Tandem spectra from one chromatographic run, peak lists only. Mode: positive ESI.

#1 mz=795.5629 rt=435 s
main peaks (15-100%): m/z 795.563
other peaks (0-15%): m/z 133.089, 792.627, 793.549

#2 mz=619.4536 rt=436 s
main peaks (15-100%): m/z 619.454
other peaks (0-15%): m/z 476.005, 478.001, 540.017, 558.029, 617.439

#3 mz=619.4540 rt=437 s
main peaks (15-100%): m/z 619.454
other peaks (0-15%): m/z 476.005, 478.000, 540.018, 558.030, 617.438

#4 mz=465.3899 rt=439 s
main peaks (15-100%): m/z 71.087, 85.104, 89.062, 133.089, 177.117, 283.182
other peaks (0-15%): m/z 83.089, 90.067, 99.120, 113.136, 134.092, 195.128, 221.144, 239.158, 289.170, 296.202, 296.263, 333.198, 375.206, 431.251, 450.367, 463.317

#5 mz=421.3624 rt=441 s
main peaks (15-100%): m/z 71.088, 85.103, 89.062, 133.089, 151.100, 177.117, 239.154
other peaks (0-15%): m/z 83.087, 97.104, 99.118, 111.120, 113.135, 134.092, 144.080, 161.067, 180.990, 195.125, 230.159, 274.187, 277.102, 333.199, 421.363

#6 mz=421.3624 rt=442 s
main peaks (15-100%): m/z 71.088, 85.103, 89.062, 133.089, 177.118, 239.155
other peaks (0-15%): m/z 83.088, 86.110, 107.072, 111.119, 113.138, 117.094, 134.093, 135.087, 151.100, 153.000, 180.992, 195.126, 252.169, 274.188, 289.172, 333.192

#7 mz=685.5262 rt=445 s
main peaks (15-100%): m/z 89.062, 133.089, 177.117
other peaks (0-15%): m/z 71.088, 85.103, 87.047, 99.119, 111.119, 113.135, 117.094, 127.152, 134.093, 178.121, 183.215, 221.143, 227.243, 271.270, 315.300, 362.242, 384.255, 651.394, 685.523

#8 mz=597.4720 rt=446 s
main peaks (15-100%): m/z 85.103, 89.062, 133.089, 177.117
other peaks (0-15%): m/z 71.088, 87.046, 90.065, 99.119, 113.136, 117.094, 127.151, 131.074, 134.093, 183.216, 221.144, 271.272, 318.216, 340.232, 362.242, 371.240, 384.254, 415.267

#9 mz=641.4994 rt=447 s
main peaks (15-100%): m/z 89.062, 133.090, 177.117
other peaks (0-15%): m/z 71.087, 85.104, 87.046, 99.119, 113.135, 117.094, 127.151, 131.073, 134.093, 178.120, 183.216, 221.144, 227.244, 271.270, 315.296, 340.228, 340.731, 362.240, 607.367

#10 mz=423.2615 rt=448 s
main peaks (15-100%): m/z 152.999, 162.984, 180.994, 199.005
other peaks (0-15%): m/z 134.988, 154.002, 163.986, 171.010, 181.998, 182.999, 237.058, 255.070, 311.134

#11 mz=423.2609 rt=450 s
main peaks (15-100%): m/z 152.999, 162.983, 180.994, 199.005
other peaks (0-15%): m/z 89.062, 106.992, 133.089, 134.988, 154.002, 163.986, 171.010, 181.998, 182.998, 237.058, 255.069, 311.132

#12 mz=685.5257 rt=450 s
main peaks (15-100%): m/z 89.062, 133.089, 177.117, 183.216
other peaks (0-15%): m/z 71.087, 85.102, 87.047, 99.119, 117.094, 127.150, 131.074, 134.094, 141.167, 175.098, 221.144, 227.243, 271.271, 315.297, 384.254, 387.228, 503.320, 651.390

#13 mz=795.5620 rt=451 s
main peaks (15-100%): m/z 795.563
other peaks (0-15%): m/z 133.089

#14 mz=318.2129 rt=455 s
main peaks (15-100%): m/z 105.036, 149.062, 150.067, 161.068, 163.032, 205.096, 207.058, 227.109, 233.076, 251.085, 277.103, 318.213
other peaks (0-15%): m/z 106.039, 145.020, 151.070, 181.044, 183.082, 189.048, 225.070, 252.088, 275.194, 296.200

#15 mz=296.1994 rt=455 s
main peaks (15-100%): m/z 161.068, 163.032, 181.043, 183.082, 189.048, 205.096, 207.058, 233.074, 251.086, 277.102, 296.199
other peaks (0-15%): m/z 100.992, 119.004, 126.048, 137.015, 139.055, 145.020, 148.061, 225.071, 252.088, 274.187, 275.195

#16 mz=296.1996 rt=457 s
main peaks (15-100%): m/z 161.070, 163.033, 181.042, 183.082, 205.094, 207.058, 233.074, 251.086, 277.099, 296.198
other peaks (0-15%): m/z 126.045, 135.118, 139.056, 145.015, 148.060, 189.048, 208.065, 211.055, 225.073, 252.093, 274.185, 278.107

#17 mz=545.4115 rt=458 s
main peaks (15-100%): m/z 545.413
other peaks (0-15%): m/z 252.172, 487.373, 503.337, 543.396

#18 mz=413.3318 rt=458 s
main peaks (15-100%): m/z 413.332
other peaks (0-15%): m/z 105.072, 121.101, 159.118, 205.019, 249.047, 252.172, 355.294, 389.262, 411.318

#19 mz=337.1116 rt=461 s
main peaks (15-100%): m/z 337.113
other peaks (0-15%): m/z 133.107, 163.030, 207.060, 215.026, 321.130, 335.192

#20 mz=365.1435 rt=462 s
main peaks (15-100%): m/z 365.144
other peaks (0-15%): m/z 89.063, 105.035, 243.104, 244.106, 251.090, 362.737

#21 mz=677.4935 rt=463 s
main peaks (15-100%): m/z 337.110, 365.143, 677.494
other peaks (0-15%): m/z 338.115, 355.288, 366.148, 367.146, 674.449, 675.467

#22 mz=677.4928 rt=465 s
main peaks (15-100%): m/z 337.111, 365.142, 677.493
other peaks (0-15%): m/z 89.061, 133.088, 184.076, 338.116, 366.145, 367.153, 675.385, 675.480

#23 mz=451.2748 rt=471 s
main peaks (15-100%): m/z 205.162, 451.275
other peaks (0-15%): m/z 89.062, 133.089, 161.136, 163.115, 175.116, 189.166, 215.147, 229.163, 230.166, 231.177, 233.157, 239.154, 247.175, 383.337, 395.209, 425.343, 435.334, 436.333, 449.298, 449.331

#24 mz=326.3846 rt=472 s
main peaks (15-100%): m/z 326.384
other peaks (0-15%): m/z 186.226, 187.226, 207.058, 251.084

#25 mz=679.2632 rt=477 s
main peaks (15-100%): m/z 337.111, 365.142, 366.145, 677.493
other peaks (0-15%): m/z 121.068, 133.087, 177.118, 289.258, 337.039, 338.114, 339.116, 367.148

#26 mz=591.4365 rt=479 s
main peaks (15-100%): m/z 411.370, 412.373, 589.439
other peaks (0-15%): m/z 81.071, 157.104, 393.356, 413.378, 429.381, 591.445

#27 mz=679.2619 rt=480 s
main peaks (15-100%): m/z 337.110, 365.142, 677.493
other peaks (0-15%): m/z 338.115, 366.145, 367.148, 677.343

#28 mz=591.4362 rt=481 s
main peaks (15-100%): m/z 411.369, 412.372, 589.439
other peaks (0-15%): m/z 81.071, 157.103, 393.359, 413.377, 429.382, 430.385, 591.435

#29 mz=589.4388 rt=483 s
main peaks (15-100%): m/z 589.438
other peaks (0-15%): m/z 411.369, 412.373, 429.379, 587.407

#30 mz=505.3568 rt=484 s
main peaks (15-100%): m/z 502.389, 505.358
other peaks (0-15%): m/z 101.061, 153.092, 156.082, 186.090, 199.098, 337.170, 377.201, 501.381, 503.351, 503.390

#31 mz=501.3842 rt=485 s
main peaks (15-100%): m/z 501.384
other peaks (0-15%): m/z 498.281, 499.375

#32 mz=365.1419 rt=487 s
main peaks (15-100%): m/z 365.142
other peaks (0-15%): m/z 105.034, 243.104

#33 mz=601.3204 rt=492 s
main peaks (15-100%): m/z 315.101, 527.246, 601.320
other peaks (0-15%): m/z 159.021, 177.033, 179.071, 215.047, 259.038, 260.041, 316.105, 371.133, 443.187, 445.201, 471.183, 472.184, 499.253, 500.256, 501.266, 528.254, 545.257, 546.261, 599.423

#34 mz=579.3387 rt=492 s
main peaks (15-100%): m/z 180.993, 235.004, 244.989, 262.999
other peaks (0-15%): m/z 152.997, 162.982, 191.015, 199.004, 216.994, 219.009, 237.056, 264.002, 275.072, 281.010, 291.068, 293.119, 319.062, 337.074, 375.127, 393.137, 449.200, 576.424

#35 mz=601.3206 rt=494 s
main peaks (15-100%): m/z 315.102, 527.246, 545.257, 601.321
other peaks (0-15%): m/z 177.031, 179.071, 215.047, 259.039, 260.042, 316.106, 427.194, 443.187, 445.203, 471.183, 472.186, 489.193, 499.251, 500.253, 501.265, 528.249, 546.260, 599.420

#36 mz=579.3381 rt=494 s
main peaks (15-100%): m/z 180.993, 235.004, 244.988, 263.000, 319.063
other peaks (0-15%): m/z 152.998, 162.982, 191.014, 199.003, 216.993, 219.009, 236.008, 237.056, 264.003, 275.072, 281.011, 291.067, 293.119, 337.073, 375.127, 393.138, 449.200

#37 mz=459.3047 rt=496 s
main peaks (15-100%): m/z 127.040, 199.028, 457.357
other peaks (0-15%): m/z 125.024, 145.107, 149.133, 151.005, 153.021, 154.023, 159.118, 169.014, 197.010, 200.033, 215.019, 217.037, 229.199, 273.102, 421.355, 439.324

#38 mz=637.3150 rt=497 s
main peaks (15-100%): m/z 337.028, 393.093, 525.189, 581.252, 582.255, 637.315
other peaks (0-15%): m/z 147.120, 148.122, 161.137, 189.166, 239.050, 295.113, 338.031, 394.095, 395.096, 449.156, 469.125, 526.191, 527.196, 581.147, 583.261

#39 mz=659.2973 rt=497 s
main peaks (15-100%): m/z 657.465, 659.298
other peaks (0-15%): m/z 133.087, 149.062, 365.142, 391.163, 582.251, 583.256, 601.311, 639.320, 656.415, 656.462, 657.387

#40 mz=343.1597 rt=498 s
main peaks (15-100%): m/z 105.035, 163.078
other peaks (0-15%): m/z 91.056, 106.039, 164.079

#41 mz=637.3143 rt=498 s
main peaks (15-100%): m/z 337.029, 393.091, 525.187, 581.251, 582.255, 637.313
other peaks (0-15%): m/z 83.050, 147.120, 148.122, 163.018, 189.165, 227.050, 239.049, 295.117, 338.031, 394.096, 449.155, 469.124, 470.130, 526.191, 527.197, 583.256

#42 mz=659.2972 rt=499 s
main peaks (15-100%): m/z 657.465, 659.298
other peaks (0-15%): m/z 391.168, 583.255, 639.328, 656.462

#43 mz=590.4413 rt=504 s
main peaks (15-100%): m/z 587.422, 588.426
other peaks (0-15%): m/z 87.046, 99.007, 99.082, 108.088, 115.077, 117.093, 157.127, 162.982, 175.136, 180.993, 209.058, 215.129, 216.135, 265.124, 337.115, 397.233, 411.367, 412.371, 588.372, 590.448

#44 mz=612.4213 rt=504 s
main peaks (15-100%): m/z 612.423
other peaks (0-15%): m/z 89.060, 117.093, 133.088, 177.033, 179.069, 180.992, 199.004, 259.041, 265.126, 269.140, 275.033, 283.272, 315.103, 317.178, 389.173, 561.247, 609.343, 609.418, 609.919, 610.347, 610.419

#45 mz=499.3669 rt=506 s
main peaks (15-100%): m/z 499.367
other peaks (0-15%): m/z 107.084, 121.106, 191.181, 483.352, 496.368, 497.278, 497.392

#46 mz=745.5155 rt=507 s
main peaks (15-100%): m/z 745.518
other peaks (0-15%): m/z 184.074, 309.282, 310.290, 311.291, 365.142, 429.282, 558.034, 742.569, 743.492

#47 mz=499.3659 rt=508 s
main peaks (15-100%): m/z 499.367
other peaks (0-15%): m/z 109.101, 496.345, 497.272, 497.335, 497.387

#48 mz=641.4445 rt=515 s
main peaks (15-100%): m/z 641.444
other peaks (0-15%): m/z 117.092, 157.126, 175.134, 227.132, 233.178, 297.278, 305.158, 313.200, 325.204, 337.110, 389.252, 447.304, 455.336, 505.338, 563.390, 621.428, 638.419, 638.934, 639.348, 639.419, 639.464

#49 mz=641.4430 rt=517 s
main peaks (15-100%): m/z 641.444
other peaks (0-15%): m/z 117.091, 133.087, 149.065, 157.123, 175.137, 177.118, 233.179, 305.159, 313.202, 325.204, 331.215, 389.259, 447.297, 505.345, 563.389, 621.424, 638.413, 638.483, 638.929, 639.387, 639.446

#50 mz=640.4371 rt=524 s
main peaks (15-100%): m/z 640.434
other peaks (0-15%): m/z 89.061, 115.076, 149.064, 175.131, 199.136, 305.158, 637.364, 637.446, 637.510, 637.930, 638.358, 638.427, 638.510

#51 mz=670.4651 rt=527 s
main peaks (15-100%): m/z 670.464
other peaks (0-15%): m/z 87.044, 117.092, 175.136, 233.179, 313.205, 331.218, 337.104, 389.255, 447.296, 505.340, 563.384, 667.516, 668.519

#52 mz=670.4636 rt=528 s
main peaks (15-100%): m/z 670.465
other peaks (0-15%): m/z 99.081, 117.093, 157.120, 175.136, 186.126, 233.179, 313.204, 321.243, 331.209, 365.139, 389.253, 407.202, 447.296, 505.342, 563.388, 564.393, 619.399, 621.423, 667.459, 667.522, 668.519

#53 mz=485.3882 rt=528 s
main peaks (15-100%): m/z 485.388
other peaks (0-15%): m/z 485.297

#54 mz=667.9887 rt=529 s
main peaks (15-100%): m/z 99.082, 115.075, 117.092, 157.105, 175.134, 186.129, 233.177, 291.219, 311.302, 313.206, 389.255, 429.289, 447.300, 448.310, 505.339, 506.347, 563.395, 621.428, 663.477, 664.471, 665.446, 665.499

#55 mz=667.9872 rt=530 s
main peaks (15-100%): m/z 115.076, 116.080, 117.092, 157.105, 175.133, 215.148, 233.179, 313.201, 331.211, 337.110, 389.250, 407.213, 447.298, 505.338, 506.346, 561.372, 563.382, 621.420, 664.478, 665.477, 666.419, 666.466

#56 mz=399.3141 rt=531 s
main peaks (15-100%): m/z 397.333, 399.312
other peaks (0-15%): m/z 115.967

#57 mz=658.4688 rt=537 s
main peaks (15-100%): m/z 115.076, 305.157, 337.106, 387.238, 655.441, 655.943, 656.449
other peaks (0-15%): m/z 136.064, 157.127, 227.131, 231.163, 233.177, 311.185, 329.201, 365.141, 383.213, 423.375, 445.278, 483.383, 503.317, 505.343, 656.935

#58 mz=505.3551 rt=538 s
main peaks (15-100%): m/z 505.355
other peaks (0-15%): m/z 503.366

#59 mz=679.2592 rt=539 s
main peaks (15-100%): m/z 337.109, 365.140, 366.145
other peaks (0-15%): m/z 99.081, 108.087, 117.092, 137.108, 157.125, 175.135, 243.100, 338.112, 339.112, 367.144, 677.467

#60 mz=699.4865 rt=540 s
main peaks (15-100%): m/z 184.075, 699.486
other peaks (0-15%): m/z 117.093, 133.086, 157.105, 175.135, 177.114, 186.127, 233.181, 331.213, 389.253, 401.234, 447.301, 448.296, 505.341, 563.377, 564.387, 621.426, 622.426, 679.470, 696.459, 697.484

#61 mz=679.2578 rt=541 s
main peaks (15-100%): m/z 337.108, 365.140, 366.144
other peaks (0-15%): m/z 87.045, 99.081, 108.087, 115.076, 117.093, 157.124, 175.135, 233.179, 338.113, 339.113, 367.145, 677.392, 677.466

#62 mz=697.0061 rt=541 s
main peaks (15-100%): m/z 115.075, 117.092, 157.107, 175.135, 233.180, 331.215, 389.257, 447.299, 505.343, 506.350, 563.383, 621.422, 622.423, 679.462, 693.463, 694.467, 695.475
other peaks (0-15%): m/z 118.094, 215.146, 273.188, 445.274, 448.299

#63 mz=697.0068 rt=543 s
main peaks (15-100%): m/z 115.076, 117.091, 157.107, 175.136, 186.125, 313.203, 389.255, 447.296, 505.344, 506.350, 563.381, 621.415, 679.466, 693.465, 694.462, 695.471
other peaks (0-15%): m/z 133.088, 233.176, 311.302, 331.214, 437.218, 680.470

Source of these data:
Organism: Homo sapiens
Acquired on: maXis
Preparation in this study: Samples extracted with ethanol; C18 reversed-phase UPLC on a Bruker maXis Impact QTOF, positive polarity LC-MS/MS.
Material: oral cavity swab
Clinical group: healthy late preterm infant
Method: C18 RP-UPLC maXis Impact positive mode
